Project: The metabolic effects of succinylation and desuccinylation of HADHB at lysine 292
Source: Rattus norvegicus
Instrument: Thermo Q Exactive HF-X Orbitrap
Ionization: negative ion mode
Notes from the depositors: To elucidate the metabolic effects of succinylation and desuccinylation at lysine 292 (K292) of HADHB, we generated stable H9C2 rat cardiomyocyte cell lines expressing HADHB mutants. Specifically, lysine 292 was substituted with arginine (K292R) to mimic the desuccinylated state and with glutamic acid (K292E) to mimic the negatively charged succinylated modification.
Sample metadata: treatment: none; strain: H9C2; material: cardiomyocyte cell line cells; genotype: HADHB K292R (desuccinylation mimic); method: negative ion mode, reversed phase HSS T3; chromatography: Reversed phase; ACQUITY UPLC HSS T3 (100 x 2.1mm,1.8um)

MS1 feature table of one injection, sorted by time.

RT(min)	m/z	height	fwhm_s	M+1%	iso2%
3.54	285.103	5.0e5	8	-	-
3.54	725.189	4.6e5	4	-	-
3.54	288.127	4.4e5	3	-	-
3.55	199.097	4.6e6	6	11	-
3.55	273.124	3.8e6	8	17	-
3.55	602.797	1.7e6	5	64	-
3.55	76.777	1.1e6	9	-	-
3.55	111.080	1.1e6	18	-	-
3.55	703.206	8.3e5	5	-	-
3.55	387.078	8.3e5	10	-	-
3.55	76.780	7.4e5	9	-	-
3.55	455.088	7.3e5	8	-	-
3.55	431.041	6.4e5	7	-	-
3.56	171.065	4.9e6	11	-	-
3.56	409.059	1.4e6	10	-	-
3.56	127.075	1.3e6	12	-	-
3.56	117.034	7.6e5	8	-	-
3.56	493.040	6.2e5	10	-	-
3.56	314.209	4.5e5	4	-	-
3.56	454.999	4.4e5	7	-	-
3.56	271.119	4.3e5	11	-	-
3.56	233.092	4.3e5	7	-	-
3.58	352.105	2.3e6	7	-	-
3.58	179.070	1.0e6	7	-	-
3.58	164.034	8.8e5	9	-	-
3.58	167.037	7.2e5	7	-	-
3.58	345.073	4.9e5	8	-	-
3.58	141.029	4.4e5	27	-	-
3.59	245.048	1.4e6	13	-	-
3.59	195.064	8.0e5	11	-	-
3.59	255.053	7.3e5	5	-	-
3.59	153.102	5.0e5	7	-	-
3.60	441.083	1.1e6	7	-	-
3.60	335.126	5.3e5	6	-	-
3.60	585.753	4.9e5	3	-	-
3.60	618.922	4.5e5	8	-	-
3.60	172.069	4.3e5	16	-	-
3.61	145.086	3.2e6	7	-	-
3.63	270.117	1.3e6	12	-	-
3.63	206.082	1.2e6	7	-	-
3.63	642.292	4.3e5	6	-	-
3.63	83.035	4.3e5	23	-	-
3.64	154.091	4.4e6	7	11	-
3.64	236.092	2.1e6	6	-	-
3.64	165.054	1.8e6	7	-	-
3.64	198.081	1.5e6	8	-	-
3.64	202.053	7.8e5	5	-	-
3.64	504.202	6.0e5	11	-	-
3.64	925.950	6.0e5	4	-	-
3.64	137.060	5.1e5	27	-	-
3.64	253.074	4.6e5	16	-	-
3.65	279.232	7.1e5	57	-	-
3.65	303.083	4.2e5	20	-	-
3.66	434.160	4.0e6	6	17	-
3.66	225.007	1.4e6	6	-	-
3.66	181.086	5.3e5	36	-	-
3.66	529.948	4.6e5	7	-	-
3.66	456.142	4.5e5	5	-	-
3.68	120.045	5.5e6	5	8	-
3.68	135.044	4.9e6	8	8	-
3.68	144.074	6.4e5	31	-	-
3.68	180.066	5.8e5	14	-	-
3.68	153.030	5.7e5	8	-	-
3.68	245.139	4.5e5	17	-	-
3.69	217.107	7.6e5	7	-	-
3.69	576.906	4.3e5	13	-	-
3.70	792.905	1.2e6	5	67	-
3.70	241.107	8.8e5	16	-	-
3.70	501.179	8.0e5	5	-	-
3.70	136.862	5.5e5	12	-	-
3.71	510.328	6.5e5	6	-	-
3.71	96.962	6.1e5	32	-	-
3.73	136.016	4.6e6	5	-	-
3.73	445.674	2.2e6	6	32	-
3.73	892.350	8.7e5	6	50	-
3.73	176.092	6.0e5	47	-	-
3.73	108.021	5.3e5	6	-	-
3.73	172.097	4.7e5	28	-	-
3.74	136.039	1.1e6	8	-	-
3.75	187.006	3.1e6	7	-	-
3.75	207.011	1.5e6	7	-	-
3.75	282.966	7.9e5	26	-	-
3.75	159.893	5.2e5	41	-	-
3.77	476.169	8.6e5	8	-	-
3.77	188.951	4.5e5	30	-	-
3.78	141.091	6.5e5	64	-	-
3.78	146.965	6.4e5	31	-	-
3.78	210.909	4.5e5	32	-	-
3.79	202.090	2.0e6	5	18	-
3.79	243.123	7.1e5	18	-	-
3.80	232.974	3.3e6	102	-	-
3.80	538.149	2.7e6	6	25	-
3.80	438.134	9.9e5	8	26	-
3.80	337.040	9.1e5	5	-	-
3.80	513.155	6.6e5	11	-	-
3.81	217.002	3.3e6	93	-	-
3.81	228.069	2.9e6	7	10	-
3.83	177.055	8.8e5	8	-	-
3.83	204.066	8.1e5	7	-	-
3.83	367.172	5.9e5	5	-	-
3.83	117.074	4.3e5	20	-	-
3.84	93.034	2.5e6	8	-	-
3.84	688.604	9.1e5	7	-	-
3.84	119.038	7.5e5	8	-	-
3.84	255.009	7.3e5	5	-	-
3.84	181.009	6.7e5	68	-	-
3.84	500.113	4.7e5	11	-	-
3.85	288.127	2.1e6	5	-	-
3.85	424.154	6.2e5	5	-	-
3.87	211.097	1.2e6	11	-	-
3.87	193.086	6.7e5	11	-	-
3.87	201.025	6.0e5	50	-	-
3.87	152.002	5.5e5	34	-	-
3.87	338.047	4.7e5	16	-	-
3.88	123.044	1.5e6	6	-	-
3.88	197.081	6.9e5	11	-	-
3.88	89.030	4.5e5	25	-	-
3.89	200.128	6.7e5	6	-	-
3.90	229.108	6.3e5	11	-	-
3.90	261.135	6.2e5	8	-	-
3.90	272.089	4.5e5	27	-	-
3.92	371.060	3.8e6	8	24	-
3.92	131.070	3.5e6	8	-	-
3.92	210.930	6.6e5	30	-	-
3.92	258.170	5.4e5	4	-	-
3.93	155.001	2.0e6	105	-	-
3.93	239.091	1.0e6	11	-	-
3.93	201.076	6.7e5	12	-	-
3.93	408.123	5.7e5	11	-	-
3.93	324.092	4.6e5	16	-	-
3.93	253.107	4.4e5	30	-	-
3.94	294.480	9.5e5	17	-	-
3.94	201.113	9.4e5	44	-	-
3.94	345.074	7.7e5	5	-	-
3.94	518.216	5.5e5	8	-	-
3.94	175.097	4.2e5	17	-	-
3.95	308.114	6.0e6	7	-	-
3.95	343.087	2.2e6	7	-	-
3.95	405.086	2.1e6	6	17	-
3.95	309.105	1.4e6	11	-	-
3.95	233.092	7.9e5	5	-	-
3.95	121.038	6.9e5	13	-	-
3.95	494.164	6.6e5	7	-	-
3.95	367.067	5.2e5	6	-	-
3.95	215.128	4.7e5	41	-	-
3.97	101.060	4.6e6	6	-	-
3.97	389.116	1.4e6	7	-	-
3.97	365.070	1.1e6	8	-	-
3.97	530.125	8.5e5	5	52	-
3.97	667.242	7.6e5	5	-	-
3.97	427.071	7.3e5	6	-	-
3.97	231.123	7.1e5	9	-	-
3.97	134.023	5.4e5	6	-	-
3.97	225.112	5.0e5	35	-	-
3.98	432.181	1.2e6	8	-	-
3.98	266.087	7.1e5	15	-	-
3.99	297.135	4.6e6	8	-	-
3.99	357.153	2.2e6	8	24	-
3.99	333.111	1.4e6	9	-	-
3.99	284.268	1.3e6	107	-	-
3.99	225.007	8.6e5	5	-	-
3.99	237.076	8.5e5	9	-	-
3.99	188.107	6.7e5	9	-	-
3.99	195.102	5.5e5	15	-	-
3.99	213.149	5.2e5	17	-	-
3.99	359.125	5.1e5	4	-	-
3.99	451.024	4.8e5	5	-	-
3.99	470.160	4.8e5	6	-	-
3.99	143.990	4.1e5	29	-	-
4.00	473.006	1.0e6	9	-	-
4.00	413.003	6.6e5	5	-	-
4.00	435.050	5.8e5	5	-	-
4.00	208.097	5.3e5	7	-	-
4.00	335.108	4.6e5	5	-	-
4.00	199.019	4.4e5	27	-	-
4.00	88.264	4.2e5	7	-	-
4.02	313.094	2.2e6	4	-	-
4.02	375.031	1.9e6	8	-	-
4.02	411.006	1.3e6	7	-	-
4.02	523.133	1.3e6	5	-	-
4.02	236.970	8.6e5	32	-	-
4.02	88.261	7.6e5	7	-	-
4.02	193.050	7.3e5	11	-	-
4.02	565.043	4.7e5	10	-	-
4.02	309.458	4.6e5	5	-	-
4.03	185.118	1.4e6	149	-	-
4.03	158.089	1.4e6	49	-	-
4.03	253.217	8.4e5	69	-	-
4.03	192.958	8.0e5	63	-	-
4.03	136.033	5.8e5	6	-	-
4.03	255.087	5.8e5	5	-	-
4.03	160.061	4.3e5	19	-	-
4.04	303.138	7.4e5	5	-	-
4.05	602.201	1.4e6	5	-	-
4.05	155.107	7.3e5	9	-	-
4.05	177.091	4.4e5	47	-	-
4.07	880.874	6.1e6	6	88	-
4.07	315.174	1.1e6	4	-	-
4.07	189.113	8.2e5	10	-	-
4.07	305.160	4.7e5	9	-	-
